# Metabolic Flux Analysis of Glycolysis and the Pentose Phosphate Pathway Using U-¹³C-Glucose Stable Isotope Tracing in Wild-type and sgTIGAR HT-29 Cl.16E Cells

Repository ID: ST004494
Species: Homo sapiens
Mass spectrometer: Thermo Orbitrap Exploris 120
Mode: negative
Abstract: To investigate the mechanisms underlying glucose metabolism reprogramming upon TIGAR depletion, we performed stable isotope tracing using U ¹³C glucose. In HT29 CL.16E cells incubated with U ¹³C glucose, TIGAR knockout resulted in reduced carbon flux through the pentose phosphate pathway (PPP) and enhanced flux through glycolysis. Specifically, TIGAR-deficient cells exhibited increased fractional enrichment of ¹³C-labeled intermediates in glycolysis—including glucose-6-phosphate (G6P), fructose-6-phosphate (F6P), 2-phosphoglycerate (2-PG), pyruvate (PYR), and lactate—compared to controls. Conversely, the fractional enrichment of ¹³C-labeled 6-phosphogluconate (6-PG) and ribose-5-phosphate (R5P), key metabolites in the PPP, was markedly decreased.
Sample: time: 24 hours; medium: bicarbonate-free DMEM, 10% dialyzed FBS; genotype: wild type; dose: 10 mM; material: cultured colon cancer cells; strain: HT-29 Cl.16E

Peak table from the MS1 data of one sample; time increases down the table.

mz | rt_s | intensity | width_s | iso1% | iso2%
432.0328 | 341 | 8.3e5 | 1 | - | -
431.0292 | 341 | 8.3e5 | 1 | - | -
280.0616 | 341 | 7.7e5 | 2 | - | -
426.0127 | 341 | 5.1e5 | 1 | 11 | -
338.9888 | 341 | 3.6e5 | 2 | - | -
130.0874 | 342 | 3.6e5 | 15 | - | -
390.9003 | 342 | 1.9e6 | 4 | - | -
412.8697 | 342 | 1.0e6 | 4 | 19 | 22
80.9633 | 342 | 7.2e5 | 4 | - | -
534.8047 | 342 | 6.2e5 | 4 | - | -
232.9024 | 342 | 5.2e5 | 4 | - | -
397.8897 | 342 | 4.6e5 | 4 | - | -
178.9602 | 342 | 2.9e5 | 8 | - | -
244.0405 | 342 | 2.9e5 | 1 | - | -
618.7853 | 342 | 2.3e5 | 3 | - | -
652.7557 | 342 | 2.2e5 | 4 | - | -
280.9465 | 342 | 2.0e5 | 4 | - | -
316.8690 | 342 | 2.0e6 | 4 | - | -
436.8279 | 342 | 2.0e6 | 4 | - | -
398.8861 | 342 | 1.8e6 | 4 | - | -
488.8771 | 342 | 1.2e6 | 4 | - | -
196.9507 | 342 | 7.5e5 | 4 | - | -
586.8541 | 342 | 6.3e5 | 3 | - | -
830.3049 | 342 | 5.7e5 | 2 | - | -
298.8584 | 342 | 4.8e5 | 4 | - | -
608.8360 | 342 | 4.4e5 | 3 | - | -
160.9297 | 342 | 3.9e5 | 3 | - | -
684.8304 | 342 | 3.4e5 | 3 | - | -
279.9491 | 342 | 2.5e5 | 4 | - | -
518.8447 | 342 | 2.5e5 | 4 | - | -
418.8827 | 342 | 2.1e5 | 1 | - | -
296.8948 | 342 | 9.4e5 | 5 | - | -
510.8588 | 342 | 6.9e5 | 4 | - | -
202.9323 | 342 | 6.7e5 | 4 | - | -
458.8096 | 342 | 2.7e5 | 4 | - | -
554.7788 | 342 | 2.6e5 | 2 | - | -
120.0316 | 342 | 2.5e5 | 80 | - | -
412.8822 | 343 | 1.8e6 | 5 | - | -
345.0088 | 343 | 1.5e6 | 6 | - | -
201.0710 | 343 | 1.3e6 | 3 | 17 | 18
654.7635 | 343 | 3.7e5 | 4 | - | -
610.7994 | 343 | 3.5e5 | 5 | - | -
474.8126 | 343 | 2.2e5 | 4 | - | -
607.0710 | 343 | 2.2e5 | 4 | - | -
336.8874 | 343 | 1.7e6 | 8 | - | -
254.9133 | 343 | 9.6e5 | 4 | - | -
260.9391 | 343 | 6.2e5 | 4 | - | -
556.7866 | 343 | 4.3e5 | 4 | - | -
178.9726 | 343 | 4.2e5 | 3 | - | -
428.8560 | 343 | 2.7e5 | 5 | - | -
237.9022 | 343 | 2.1e5 | 4 | - | -
178.8843 | 343 | 1.8e6 | 3 | - | -
532.8410 | 343 | 1.4e6 | 7 | - | -
174.9469 | 343 | 1.0e6 | 4 | - | -
330.8793 | 343 | 5.5e5 | 5 | - | -
728.7954 | 343 | 5.4e5 | 5 | - | -
88.0404 | 343 | 2.1e5 | 11 | - | -
706.8127 | 344 | 5.7e5 | 3 | - | -
676.7456 | 344 | 3.6e5 | 3 | - | -
258.9265 | 344 | 3.0e5 | 5 | - | -
300.9093 | 344 | 2.4e5 | 4 | - | -
176.9313 | 344 | 7.9e5 | 4 | - | -
318.8768 | 344 | 7.3e5 | 8 | - | -
420.8681 | 344 | 3.7e5 | 3 | - | -
318.9198 | 344 | 3.2e5 | 4 | - | -
197.8950 | 344 | 2.1e6 | 4 | - | -
434.8641 | 344 | 1.9e6 | 7 | - | -
194.9004 | 344 | 7.0e5 | 4 | - | -
826.7715 | 344 | 3.7e5 | 4 | - | -
752.7406 | 344 | 3.3e5 | 2 | - | -
188.9533 | 344 | 2.5e5 | 3 | - | -
296.8695 | 344 | 2.0e5 | 2 | - | -
434.8517 | 344 | 3.2e5 | 7 | - | -
179.8844 | 344 | 3.1e5 | 7 | - | -
848.7538 | 344 | 2.1e5 | 4 | - | -
638.8043 | 344 | 2.0e5 | 3 | - | -
630.8181 | 345 | 7.4e5 | 6 | - | -
532.8287 | 345 | 3.3e5 | 7 | - | -
450.8381 | 345 | 3.3e5 | 7 | - | -
691.7789 | 345 | 2.7e5 | 3 | - | -
548.8151 | 345 | 2.7e5 | 2 | - | -
679.8055 | 345 | 2.5e5 | 1 | - | -
234.0286 | 345 | 1.2e6 | 2 | - | -
548.0808 | 345 | 3.5e5 | 2 | - | -
547.0774 | 345 | 2.6e5 | 2 | - | -
545.0708 | 345 | 2.2e5 | 2 | 56 | -
641.0903 | 345 | 2.1e5 | 5 | - | -
194.9004 | 345 | 7.9e5 | 2 | - | -
152.9863 | 346 | 7.1e5 | 2 | - | -
750.7775 | 346 | 4.1e5 | 6 | - | -
330.0714 | 346 | 2.2e5 | 2 | - | -
92.0345 | 346 | 4.5e5 | 15 | - | -
631.2003 | 346 | 1.8e6 | 2 | - | -
632.2037 | 346 | 1.8e6 | 2 | 6 | -
621.1668 | 346 | 1.3e6 | 2 | - | -
391.0751 | 346 | 1.2e6 | 2 | 13 | -
397.0951 | 346 | 1.1e6 | 2 | - | -
613.1398 | 346 | 9.2e5 | 2 | 25 | 7
290.0882 | 346 | 9.2e5 | 2 | 11 | -
622.1701 | 346 | 8.6e5 | 2 | - | -
620.1633 | 346 | 7.6e5 | 2 | - | -
618.1566 | 346 | 7.5e5 | 2 | 56 | -
652.8004 | 346 | 6.9e5 | 5 | - | -
623.1735 | 346 | 6.1e5 | 2 | - | -
293.0983 | 346 | 5.5e5 | 2 | - | -
398.0986 | 346 | 5.2e5 | 2 | - | -
616.1499 | 346 | 4.9e5 | 2 | 32 | -
299.1183 | 346 | 4.8e5 | 2 | - | -
628.1903 | 346 | 4.3e5 | 2 | - | -
627.1870 | 346 | 3.8e5 | 2 | - | -
352.8612 | 346 | 2.8e5 | 8 | - | -
300.1218 | 346 | 2.8e5 | 2 | - | -
381.0914 | 346 | 2.7e5 | 2 | - | -
570.7971 | 346 | 2.3e5 | 5 | - | -
327.0613 | 346 | 2.2e5 | 2 | 35 | -
136.0243 | 347 | 7.2e5 | 1 | - | -
265.1479 | 347 | 4.1e5 | 8 | 23 | -
296.9825 | 347 | 2.9e5 | 3 | - | -
198.8991 | 347 | 2.7e5 | 8 | - | -
322.0445 | 347 | 2.5e5 | 2 | - | -
141.0170 | 347 | 1.5e6 | 1 | - | -
674.7828 | 347 | 3.1e5 | 4 | - | -
298.9893 | 347 | 2.7e5 | 3 | - | -
135.0210 | 347 | 1.2e6 | 1 | - | -
554.8229 | 347 | 8.3e5 | 4 | - | -
119.0171 | 347 | 8.3e5 | 1 | - | -
772.7596 | 347 | 3.0e5 | 3 | - | -
238.9104 | 347 | 2.2e5 | 3 | - | -
197.8950 | 347 | 1.6e6 | 4 | - | -
194.9004 | 347 | 8.4e5 | 1 | - | -
433.1060 | 347 | 8.2e5 | 2 | - | -
456.8462 | 347 | 7.5e5 | 4 | - | -
576.8051 | 347 | 3.0e5 | 3 | - | -
296.8201 | 347 | 2.2e5 | 2 | - | -
83.0251 | 348 | 2.3e5 | 3 | - | -
174.9884 | 348 | 2.0e5 | 9 | - | -
117.0104 | 348 | 9.7e5 | 1 | - | -
247.0320 | 348 | 4.7e5 | 2 | - | -
408.0117 | 348 | 9.5e5 | 2 | - | -
819.0131 | 348 | 2.4e5 | 2 | - | -
411.0217 | 348 | 1.5e6 | 2 | - | -
699.0536 | 348 | 1.4e6 | 2 | 7 | -
410.0184 | 348 | 1.2e6 | 2 | - | -
698.0503 | 348 | 1.0e6 | 2 | - | -
696.0435 | 348 | 7.0e5 | 2 | 63 | -
409.0151 | 348 | 5.3e5 | 1 | - | -
91.0505 | 348 | 5.2e5 | 7 | - | -
691.0265 | 348 | 3.2e5 | 1 | - | -
402.9949 | 348 | 3.1e5 | 2 | - | -
593.0498 | 348 | 2.1e5 | 2 | - | -
601.0765 | 349 | 1.1e6 | 2 | - | -
600.0734 | 349 | 7.8e5 | 2 | - | -
598.0667 | 349 | 4.7e5 | 2 | - | -
721.0356 | 349 | 4.3e5 | 2 | - | -
599.0701 | 349 | 3.3e5 | 2 | - | -
720.0324 | 349 | 3.2e5 | 2 | - | -
552.0010 | 349 | 2.4e5 | 2 | - | -
191.0198 | 349 | 1.7e6 | 5 | - | -
241.0119 | 349 | 1.2e6 | 2 | 8 | -
570.0647 | 349 | 8.8e5 | 2 | - | -
565.0481 | 349 | 3.4e5 | 2 | - | -
550.9978 | 349 | 2.7e5 | 2 | - | -
809.1021 | 349 | 2.3e5 | 1 | 55 | -
547.9229 | 349 | 2.1e5 | 1 | - | -
201.0255 | 349 | 1.5e6 | 5 | - | -
195.0331 | 349 | 7.3e5 | 4 | - | -
150.9706 | 349 | 5.8e5 | 1 | - | -
811.1091 | 349 | 2.9e5 | 1 | - | -
812.1126 | 349 | 2.7e5 | 1 | - | -
427.9643 | 349 | 2.7e5 | 2 | - | -
454.0241 | 349 | 2.6e5 | 2 | - | -
232.0104 | 350 | 8.5e5 | 1 | - | -
71.0139 | 350 | 4.9e5 | 9 | - | -
430.0356 | 350 | 4.7e5 | 3 | - | -
514.0326 | 350 | 3.1e5 | 2 | - | -
643.0776 | 350 | 3.0e5 | 2 | - | -
203.0230 | 350 | 2.6e5 | 2 | - | -
453.0209 | 350 | 2.6e5 | 2 | - | -
644.0815 | 350 | 2.4e5 | 2 | 41 | -
192.0179 | 350 | 1.9e6 | 1 | - | -
435.0523 | 350 | 1.6e6 | 2 | - | -
74.0239 | 350 | 1.4e6 | 3 | - | -
196.0365 | 350 | 9.2e5 | 1 | - | -
73.0206 | 350 | 6.6e5 | 8 | - | -
113.0155 | 350 | 5.6e5 | 6 | - | -
171.9913 | 350 | 4.8e5 | 2 | - | -
642.0749 | 350 | 2.7e5 | 2 | - | -
850.0352 | 350 | 2.7e5 | 1 | - | -
513.0294 | 350 | 2.6e5 | 2 | - | -
429.0322 | 350 | 2.2e5 | 2 | - | -
515.0361 | 350 | 2.0e5 | 2 | 48 | -
120.9809 | 350 | 1.7e6 | 1 | - | -
115.0037 | 350 | 1.6e6 | 3 | - | -
111.0088 | 350 | 1.5e6 | 1 | - | -
117.0104 | 350 | 1.4e6 | 2 | - | -
150.9707 | 350 | 8.0e5 | 1 | - | -
112.0121 | 350 | 6.7e5 | 1 | - | -
92.0345 | 350 | 6.4e5 | 6 | - | -
134.0473 | 350 | 3.8e5 | 10 | - | -
102.9703 | 350 | 2.2e5 | 2 | - | -
232.0105 | 350 | 1.5e6 | 2 | 6 | -
865.1180 | 350 | 1.3e6 | 2 | 19 | -
519.0412 | 350 | 1.1e6 | 2 | 14 | -
311.9768 | 350 | 8.6e5 | 2 | - | -
112.0517 | 350 | 8.6e5 | 2 | - | -
134.0176 | 350 | 7.5e5 | 7 | - | -
730.0770 | 350 | 7.5e5 | 2 | 14 | -
941.1125 | 350 | 5.1e5 | 2 | 20 | -
963.0945 | 350 | 4.3e5 | 2 | - | -
200.9472 | 350 | 3.0e5 | 2 | - | -
614.0894 | 350 | 2.7e5 | 1 | - | -
387.9717 | 350 | 2.3e5 | 2 | - | -
948.6531 | 350 | 2.1e5 | 1 | - | -
843.1359 | 351 | 1.8e6 | 2 | 23 | 6
158.9254 | 351 | 1.3e6 | 2 | - | -
654.0822 | 351 | 1.2e6 | 2 | 14 | 8
501.0307 | 351 | 1.1e6 | 2 | 14 | -
197.0398 | 351 | 5.9e5 | 2 | - | -
403.0537 | 351 | 4.0e5 | 2 | - | -
476.0782 | 351 | 3.6e5 | 2 | - | -
87.0087 | 351 | 3.3e5 | 5 | - | -
80.9633 | 351 | 3.1e5 | 2 | - | -
74.9998 | 351 | 3.0e5 | 8 | - | -
271.9843 | 351 | 2.7e5 | 2 | - | -
195.0331 | 351 | 1.6e6 | 4 | - | -
196.0365 | 351 | 1.4e6 | 4 | - | -
443.0462 | 351 | 9.0e5 | 3 | - | -
90.0188 | 351 | 2.2e5 | 5 | - | -
195.9922 | 351 | 2.2e5 | 2 | - | -
752.0595 | 351 | 7.2e5 | 3 | - | -
308.0055 | 351 | 7.1e5 | 3 | - | -
192.0230 | 351 | 4.2e5 | 5 | - | -
523.0126 | 351 | 3.7e5 | 2 | - | -
676.0643 | 351 | 3.0e5 | 2 | - | -
409.9536 | 351 | 2.6e5 | 3 | - | -
887.1001 | 351 | 2.4e5 | 2 | - | -
985.0762 | 351 | 2.4e5 | 2 | - | -
541.0231 | 351 | 5.9e5 | 4 | - | -
364.9678 | 351 | 3.2e5 | 2 | - | -
198.9179 | 352 | 7.1e5 | 2 | - | -
329.9875 | 352 | 5.4e5 | 4 | - | -
351.9693 | 352 | 5.3e5 | 2 | - | -
563.0051 | 352 | 3.7e5 | 2 | - | -
660.9827 | 352 | 2.8e5 | 2 | - | -
774.0414 | 352 | 2.6e5 | 3 | 21 | -
872.0181 | 352 | 2.5e5 | 2 | - | -
639.0003 | 352 | 2.5e5 | 2 | - | -
300.8662 | 352 | 2.3e5 | 2 | - | -
196.8949 | 352 | 1.7e6 | 2 | - | -
113.0155 | 352 | 8.2e5 | 3 | - | -
194.9465 | 352 | 7.9e5 | 2 | - | -
547.9232 | 352 | 2.6e5 | 2 | - | -
471.9281 | 352 | 2.2e5 | 2 | - | -
318.8768 | 353 | 4.4e5 | 4 | - | -
216.9285 | 353 | 3.3e5 | 6 | - | -
203.0230 | 353 | 2.4e5 | 7 | - | -
219.0623 | 353 | 2.2e5 | 2 | 19 | 21
74.0242 | 353 | 7.1e5 | 1 | - | -
336.8874 | 353 | 3.1e5 | 5 | - | -
130.0874 | 353 | 3.0e5 | 7 | - | -
469.0978 | 353 | 2.0e5 | 2 | 27 | -
133.0328 | 354 | 5.0e5 | 1 | - | -
456.8462 | 354 | 2.9e5 | 5 | - | -
149.0092 | 354 | 2.8e5 | 3 | - | -
178.0259 | 354 | 2.6e5 | 3 | - | -
203.0674 | 354 | 2.6e5 | 2 | - | -
238.9104 | 354 | 2.2e5 | 8 | - | -
576.8051 | 354 | 2.0e5 | 4 | - | -
132.0294 | 354 | 3.3e5 | 1 | - | -
116.9286 | 354 | 4.0e5 | 3 | - | -
121.0295 | 354 | 2.9e5 | 4 | 11 | -
201.0255 | 355 | 1.4e6 | 5 | - | -
130.0227 | 355 | 3.9e5 | 1 | - | -
134.8947 | 355 | 3.7e5 | 4 | - | -
165.0193 | 355 | 3.7e5 | 3 | 11 | -
175.0159 | 355 | 2.7e5 | 6 | - | -
85.0295 | 355 | 2.1e5 | 5 | - | -
177.0225 | 355 | 8.6e5 | 2 | - | -
116.0256 | 355 | 6.7e5 | 2 | - | -
385.0014 | 355 | 2.3e5 | 2 | - | -
265.0426 | 356 | 2.1e6 | 3 | - | -
115.0222 | 356 | 1.4e6 | 2 | - | -
129.0194 | 356 | 4.6e5 | 2 | - | -
260.8924 | 356 | 3.1e5 | 7 | - | -
130.0227 | 356 | 1.1e6 | 2 | - | -
112.0517 | 356 | 8.5e5 | 1 | - | -
85.0295 | 356 | 5.5e5 | 1 | - | -
131.0261 | 356 | 5.3e5 | 3 | - | -
200.9546 | 356 | 2.4e5 | 8 | - | -
74.0239 | 356 | 1.5e6 | 2 | - | -
177.0226 | 356 | 1.2e6 | 2 | - | -
86.0328 | 356 | 1.1e6 | 2 | - | -
114.0189 | 356 | 6.7e5 | 2 | - | -
296.0565 | 356 | 4.7e5 | 2 | - | -
173.0092 | 356 | 2.7e5 | 8 | 21 | -
72.0172 | 356 | 2.0e5 | 11 | - | -
115.0222 | 357 | 1.4e6 | 1 | - | -
87.0362 | 357 | 1.3e6 | 2 | - | -
116.0256 | 357 | 1.2e6 | 2 | - | -
175.0159 | 357 | 6.6e5 | 2 | - | -
116.9286 | 357 | 3.9e5 | 2 | - | -
112.0127 | 357 | 3.1e5 | 2 | - | -
132.0294 | 357 | 2.0e6 | 3 | - | -
176.0192 | 357 | 4.4e5 | 3 | 7 | -
141.0170 | 357 | 1.8e6 | 12 | - | -
92.0345 | 358 | 4.2e5 | 3 | - | -
327.0705 | 358 | 4.0e5 | 3 | - | -
364.9608 | 358 | 2.6e5 | 7 | - | -
74.0240 | 358 | 9.5e5 | 4 | - | -
342.8954 | 358 | 2.3e5 | 7 | - | -
116.9286 | 358 | 5.6e5 | 4 | - | -
134.8947 | 358 | 4.3e5 | 4 | - | -
194.9059 | 359 | 1.0e6 | 3 | - | -
146.9660 | 359 | 6.0e5 | 4 | - | -
282.9577 | 359 | 4.7e5 | 8 | - | -
134.0176 | 360 | 4.9e5 | 4 | - | -
92.0345 | 360 | 4.7e5 | 2 | - | -
195.0331 | 360 | 4.2e5 | 2 | - | -
193.0264 | 360 | 9.6e5 | 4 | - | -
241.0595 | 360 | 3.1e5 | 2 | - | -
440.1324 | 360 | 2.1e5 | 3 | 25 | -
191.0582 | 360 | 5.7e5 | 1 | - | -
194.0682 | 360 | 3.1e5 | 1 | - | -
195.0716 | 360 | 3.0e5 | 1 | - | -
197.0398 | 360 | 2.9e5 | 1 | - | -
130.0874 | 360 | 2.6e5 | 1 | - | -
113.0155 | 360 | 4.0e5 | 1 | - | -
194.0685 | 361 | 8.4e5 | 2 | - | -
145.0619 | 361 | 6.3e5 | 1 | 15 | -
409.0151 | 361 | 4.6e5 | 3 | - | -
172.0008 | 361 | 4.1e5 | 2 | - | -
148.0720 | 361 | 3.2e5 | 2 | - | -
88.0404 | 361 | 2.6e5 | 12 | - | -
171.0412 | 361 | 2.2e5 | 2 | - | -
410.0184 | 361 | 1.5e6 | 2 | - | -
74.0247 | 361 | 1.4e6 | 2 | 3 | 22
408.0117 | 361 | 1.0e6 | 3 | - | -
195.0718 | 361 | 8.3e5 | 2 | - | -
402.9949 | 361 | 4.7e5 | 3 | 10 | -
168.9894 | 361 | 4.0e5 | 16 | - | -
147.0686 | 361 | 2.3e5 | 2 | - | -
411.0218 | 361 | 1.9e6 | 3 | 4 | 3
208.0841 | 361 | 1.0e6 | 2 | - | -
112.0122 | 361 | 5.5e5 | 3 | - | -
91.0505 | 361 | 5.2e5 | 8 | - | -
197.0398 | 361 | 5.0e5 | 3 | 7 | -
185.0568 | 361 | 3.2e5 | 2 | - | -
74.9998 | 361 | 2.8e5 | 8 | - | -
209.0875 | 361 | 2.7e5 | 2 | - | -
203.0674 | 362 | 1.9e6 | 2 | 9 | -
111.0088 | 362 | 1.1e6 | 2 | - | -
207.0808 | 362 | 7.7e5 | 2 | - | -
205.0740 | 362 | 6.0e5 | 2 | - | -
145.0619 | 362 | 5.5e5 | 1 | 17 | -
122.9853 | 362 | 4.4e5 | 2 | - | -
210.0909 | 362 | 3.7e5 | 2 | - | -
206.0774 | 362 | 2.9e5 | 2 | - | -
608.2120 | 362 | 8.3e5 | 4 | 20 | 7
646.1678 | 362 | 4.2e5 | 4 | 30 | -
829.2339 | 362 | 3.5e5 | 3 | 20 | -
239.0166 | 362 | 2.7e5 | 5 | - | -
136.0436 | 362 | 1.5e6 | 2 | - | -
74.0239 | 362 | 1.2e6 | 4 | - | -
630.1939 | 362 | 7.9e5 | 4 | 20 | -
113.0155 | 362 | 6.1e5 | 2 | - | -
71.0139 | 362 | 5.6e5 | 8 | - | -
791.2782 | 362 | 4.6e5 | 3 | 25 | 8
712.1972 | 362 | 4.5e5 | 6 | - | -
728.1711 | 362 | 2.6e5 | 5 | - | -
204.9883 | 362 | 2.2e5 | 9 | - | -
72.9931 | 362 | 2.2e5 | 11 | - | -
668.1504 | 362 | 2.0e5 | 5 | - | -
117.0104 | 363 | 1.5e6 | 3 | - | -
111.0088 | 363 | 1.2e6 | 6 | - | -
196.0365 | 363 | 1.1e6 | 8 | - | -
169.0465 | 363 | 6.1e5 | 5 | - | -
92.0345 | 363 | 5.8e5 | 4 | - | -
280.0356 | 363 | 5.0e5 | 5 | - | -
813.2604 | 363 | 5.0e5 | 4 | 26 | -
73.0206 | 363 | 5.9e5 | 7 | - | -
203.0866 | 363 | 3.9e5 | 7 | - | -
135.0403 | 363 | 1.5e6 | 2 | - | -
91.0505 | 363 | 5.8e5 | 2 | - | -
134.0370 | 363 | 5.7e5 | 2 | - | -
327.0704 | 363 | 4.3e5 | 3 | - | -
178.0461 | 363 | 3.6e5 | 2 | - | -
545.1049 | 363 | 2.7e5 | 6 | - | -
246.0731 | 363 | 2.3e5 | 2 | - | -
141.0170 | 363 | 1.9e6 | 8 | - | -
201.0255 | 363 | 1.7e6 | 16 | - | -
136.0437 | 363 | 1.6e6 | 2 | - | -
135.0402 | 363 | 1.4e6 | 1 | - | -
132.0303 | 363 | 4.8e5 | 2 | - | -
179.0495 | 363 | 4.7e5 | 2 | - | -
201.0711 | 363 | 3.8e5 | 8 | - | -
750.1531 | 364 | 2.7e5 | 6 | - | -
178.9727 | 364 | 2.6e5 | 17 | - | -
74.0239 | 364 | 8.7e5 | 3 | - | -
529.1309 | 364 | 5.0e5 | 7 | - | -
154.0622 | 365 | 5.2e5 | 6 | 9 | -
